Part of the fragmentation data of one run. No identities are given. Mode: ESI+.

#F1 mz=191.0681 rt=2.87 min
**dominant** 128.0492 / 132.0454 / 146.0607
**intermediate** 135.0455
**minor** 91.0535 / 118.0646 / 129.0529 / 130.0561 / 147.0615

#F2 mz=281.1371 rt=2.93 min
**dominant** 92.0494 / 108.0445 / 124.0865 / 156.0119 / 186.0339 / 204.0428
**intermediate** 123.0803 / 279.0889
**minor** 91.0541 / 95.0608 / 110.0639 / 119.0847 / 122.0709 / 125.0688 / 125.0927 / 157.0142 / 158.0130 / 159.0815 / 210.0555 / 213.1126 / 214.1160 / 223.0941

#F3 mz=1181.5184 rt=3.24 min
**dominant** 1181.5122
**intermediate** 917.3901 / 1064.4385
**minor** 483.2170 / 630.2705 / 648.2781 / 663.2823 / 717.2858 / 742.2971 / 750.3125 / 759.3046 / 777.3262 / 778.3324 / 864.3630 / 865.3548 / 899.3889 / 935.3943 / 982.3896 / 1046.4204 / 1065.4364 / 1066.4390 / 1163.5073

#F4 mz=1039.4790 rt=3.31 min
**dominant** 789.3257 / 902.4097 / 1039.4790
**intermediate** 573.2496 / 702.2946 / 720.3063 / 790.3304 / 807.3378 / 884.4003 / 903.4152 / 920.4170 / 921.4197
**minor** 201.1243 / 346.1228 / 433.1590 / 502.1814 / 520.1858 / 555.2403 / 591.2630 / 721.3080 / 771.3138 / 808.3396

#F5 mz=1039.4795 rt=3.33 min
**dominant** 789.3272 / 902.4088 / 920.4196 / 1039.4779
**intermediate** 201.1245 / 346.1273 / 520.1868 / 555.2413 / 573.2502 / 589.2128 / 591.2621 / 702.2957 / 720.3064 / 721.3128 / 771.3219 / 790.3253 / 807.3347 / 884.4026 / 903.4127 / 921.4196
**minor** 808.3381 / 885.4089

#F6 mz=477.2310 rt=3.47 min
**dominant** 477.2311
**minor** 86.0957 / 120.0791 / 129.1010 / 163.0744 / 211.0896 / 229.0427 / 231.0541 / 261.0714 / 265.1388 / 267.1165 / 279.1247 / 295.1136 / 319.1488 / 462.1419

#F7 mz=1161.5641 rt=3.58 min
**dominant** 720.3071 / 815.3811 / 833.3879 / 914.4482 / 932.4529 / 933.4604 / 1161.5670
**intermediate** 230.1115 / 329.1804 / 633.2697 / 702.2933 / 721.3095 / 732.3401 / 801.3605 / 816.3776 / 819.3727 / 834.3876 / 915.4503
**minor** 346.1227 / 805.4042 / 916.4454 / 934.4717

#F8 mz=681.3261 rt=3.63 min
**dominant** 230.1139
**intermediate** 213.0872 / 231.1161 / 270.1088
**minor** 70.0660 / 133.0619 / 173.0920 / 173.1286 / 197.1304 / 201.0872 / 217.0827 / 259.0951 / 288.1198 / 329.1794 / 373.1397 / 383.1913 / 433.1605 / 520.1880

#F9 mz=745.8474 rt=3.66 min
**dominant** 230.1139
**intermediate** 213.0858 / 231.1140
**minor** 70.0665 / 133.0600 / 173.0917 / 177.0860 / 201.0850 / 214.0931 / 217.0827 / 232.1142 / 307.1474 / 312.1229 / 329.1839 / 351.1796 / 371.1592 / 399.1508 / 502.1826 / 512.2341 / 520.1935 / 530.2394 / 684.2785

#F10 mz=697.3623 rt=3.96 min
**dominant** 697.3597
**minor** 86.0962 / 155.0800 / 171.0293 / 200.1413 / 201.1232 / 203.1037 / 267.1215 / 275.0715 / 323.1485 / 341.1558 / 347.1339 / 351.1826 / 355.1680 / 357.1490 / 381.1898 / 383.2013 / 384.1945 / 395.2050 / 401.2062 / 427.1808 / 523.2111

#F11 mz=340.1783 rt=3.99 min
**dominant** 123.0410 / 181.0833 / 183.0603 / 209.0798
**intermediate** 124.0772 / 137.0955 / 163.0730 / 164.0710 / 211.0965 / 233.0778 / 245.0728 / 251.0925 / 259.0480 / 261.0374 / 267.1451 / 271.1301

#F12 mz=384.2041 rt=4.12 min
**dominant** 123.0405 / 137.0946 / 181.0821 / 384.2065
**intermediate** 95.0857 / 121.0604 / 123.0799 / 155.0678 / 161.0986 / 174.0751 / 177.0867 / 195.0578 / 201.0711 / 203.0587 / 209.0820 / 215.0486 / 223.0971 / 233.0746 / 255.1255 / 260.1306 / 265.1394 / 349.0746

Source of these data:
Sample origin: Homo sapiens
Instrument: maXis
Sample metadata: extract: 90% ethanol, resuspended in 50% methanol; method: C18 RP-UHPLC, positive ESI, Bruker maXis Impact HD; material: feces (swab extract)
Dataset: feeding study
